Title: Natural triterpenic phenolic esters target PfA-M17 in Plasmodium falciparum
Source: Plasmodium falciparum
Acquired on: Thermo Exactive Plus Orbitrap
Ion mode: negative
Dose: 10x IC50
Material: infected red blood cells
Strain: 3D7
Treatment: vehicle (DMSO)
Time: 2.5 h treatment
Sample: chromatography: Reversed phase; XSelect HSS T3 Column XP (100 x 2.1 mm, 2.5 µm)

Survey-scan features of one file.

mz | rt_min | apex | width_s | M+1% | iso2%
87.045 | 4.72 | 4.3e6 | 4 | - | -
231.098 | 4.72 | 4.3e5 | 11 | - | -
132.030 | 4.73 | 9.9e5 | 4 | - | -
233.077 | 4.75 | 2.1e6 | 18 | - | -
260.088 | 4.77 | 5.4e5 | 23 | 10 | -
155.001 | 4.79 | 7.6e5 | 124 | - | -
87.045 | 4.85 | 4.4e6 | 3 | - | -
96.969 | 4.86 | 7.9e5 | 16 | - | -
223.019 | 4.89 | 6.9e5 | 60 | - | -
87.045 | 4.95 | 4.2e6 | 3 | - | -
87.045 | 5.00 | 4.6e6 | 4 | - | -
165.040 | 5.03 | 8.9e5 | 9 | 5 | 1
290.099 | 5.06 | 2.4e6 | 12 | 11 | -
192.033 | 5.06 | 1.5e6 | 7 | 6 | 5
333.058 | 5.09 | 2.0e6 | 12 | 10 | -
261.058 | 5.12 | 5.3e5 | 5 | 9 | -
272.088 | 5.15 | 2.7e6 | 13 | 12 | 1
547.120 | 5.15 | 1.7e6 | 30 | 18 | -
195.045 | 5.20 | 6.3e5 | 6 | - | -
425.080 | 5.21 | 4.6e6 | 5 | 15 | 9
277.053 | 5.23 | 2.8e6 | 8 | 10 | 1
413.090 | 5.23 | 1.4e6 | 5 | 13 | 4
437.069 | 5.24 | 1.2e6 | 6 | 15 | 3
165.040 | 5.25 | 6.2e5 | 6 | - | -
135.030 | 5.26 | 3.1e6 | 4 | 4 | 1
258.038 | 5.27 | 3.5e6 | 19 | 7 | 2
274.104 | 5.32 | 9.5e5 | 5 | 11 | -
323.014 | 5.32 | 5.4e5 | 10 | 10 | -
116.928 | 5.34 | 7.5e5 | 29 | - | -
176.056 | 5.35 | 1.3e6 | 6 | 7 | -
336.086 | 5.36 | 7.5e5 | 6 | 12 | 5
269.075 | 5.40 | 5.9e5 | 6 | 11 | -
267.071 | 5.44 | 6.2e5 | 4 | - | -
272.053 | 5.47 | 8.3e5 | 14 | 8 | 2
174.956 | 5.55 | 5.5e5 | 7 | - | -
267.071 | 5.59 | 4.1e6 | 8 | 10 | -
174.956 | 5.59 | 5.3e5 | 5 | - | -
438.235 | 5.72 | 4.6e5 | 36 | 22 | -
217.002 | 5.74 | 2.6e6 | 59 | - | -
223.019 | 5.79 | 8.6e5 | 50 | 7 | -
116.928 | 5.79 | 7.7e5 | 23 | - | -
201.025 | 5.79 | 7.4e5 | 54 | 8 | -
174.956 | 5.79 | 5.2e5 | 28 | - | -
249.977 | 5.96 | 5.7e5 | 141 | - | -
418.832 | 5.96 | 5.1e5 | 119 | - | -
247.093 | 6.01 | 2.8e6 | 38 | 10 | -
232.975 | 6.01 | 1.1e6 | 63 | - | -
164.071 | 6.12 | 1.4e6 | 3 | - | -
245.042 | 6.12 | 1.3e6 | 11 | 7 | 2
116.928 | 6.12 | 6.6e5 | 6 | - | -
141.017 | 6.14 | 4.4e6 | 15 | - | -
87.045 | 6.14 | 3.9e6 | 3 | - | -
176.056 | 6.14 | 4.5e5 | 43 | 7 | -
87.045 | 6.16 | 4.1e6 | 8 | - | -
87.045 | 6.21 | 3.9e6 | 3 | - | -
116.928 | 6.22 | 7.0e5 | 8 | - | -
147.045 | 6.22 | 6.5e5 | 4 | 10 | -
246.074 | 6.24 | 1.8e6 | 10 | 12 | 1
96.969 | 6.24 | 7.8e5 | 7 | - | -
351.132 | 6.25 | 4.7e5 | 7 | 21 | -
260.059 | 6.25 | 4.4e5 | 9 | 11 | -
147.045 | 6.26 | 6.7e5 | 5 | - | -
329.150 | 6.26 | 5.4e5 | 7 | 21 | -
96.969 | 6.29 | 1.2e6 | 3 | - | -
87.045 | 6.30 | 3.6e6 | 4 | - | -
87.045 | 6.33 | 4.2e6 | 3 | - | -
116.928 | 6.33 | 7.4e5 | 5 | - | -
155.001 | 6.35 | 5.6e5 | 21 | - | -
96.969 | 6.36 | 2.7e6 | 2 | - | -
446.055 | 6.36 | 1.6e6 | 18 | 21 | 3
467.034 | 6.36 | 9.0e5 | 15 | 12 | 2
87.045 | 6.37 | 4.1e6 | 4 | - | -
96.969 | 6.38 | 3.6e6 | 2 | - | -
87.045 | 6.39 | 4.0e6 | 2 | - | -
87.045 | 6.43 | 4.4e6 | 6 | - | -
267.073 | 6.43 | 1.5e6 | 7 | 11 | -
140.976 | 6.44 | 5.4e5 | 4 | - | -
119.035 | 6.47 | 4.6e5 | 15 | - | -
543.029 | 6.48 | 8.5e5 | 11 | 11 | -
87.045 | 6.49 | 4.3e6 | 3 | - | -
158.118 | 6.49 | 4.9e5 | 25 | - | -
87.045 | 6.51 | 4.2e6 | 6 | - | -
140.976 | 6.52 | 1.3e6 | 5 | - | -
116.928 | 6.55 | 7.5e5 | 13 | - | -
140.976 | 6.56 | 1.7e6 | 2 | - | -
160.935 | 6.56 | 4.4e5 | 28 | - | -
178.972 | 6.57 | 2.8e6 | 17 | 3 | 2
196.894 | 6.57 | 5.8e5 | 4 | - | -
98.974 | 6.58 | 5.9e5 | 5 | - | -
140.976 | 6.59 | 2.1e6 | 3 | - | -
216.928 | 6.59 | 2.0e6 | 12 | - | -
174.946 | 6.59 | 1.1e6 | 9 | - | -
116.928 | 6.59 | 9.8e5 | 6 | - | -
314.905 | 6.61 | 1.3e6 | 17 | - | -
231.098 | 6.61 | 1.2e6 | 12 | - | -
220.942 | 6.61 | 5.9e5 | 6 | - | -
196.894 | 6.62 | 6.1e5 | 3 | - | -
412.881 | 6.65 | 1.2e6 | 19 | - | -
156.990 | 6.65 | 8.5e5 | 9 | - | -
196.894 | 6.66 | 6.8e5 | 6 | - | -
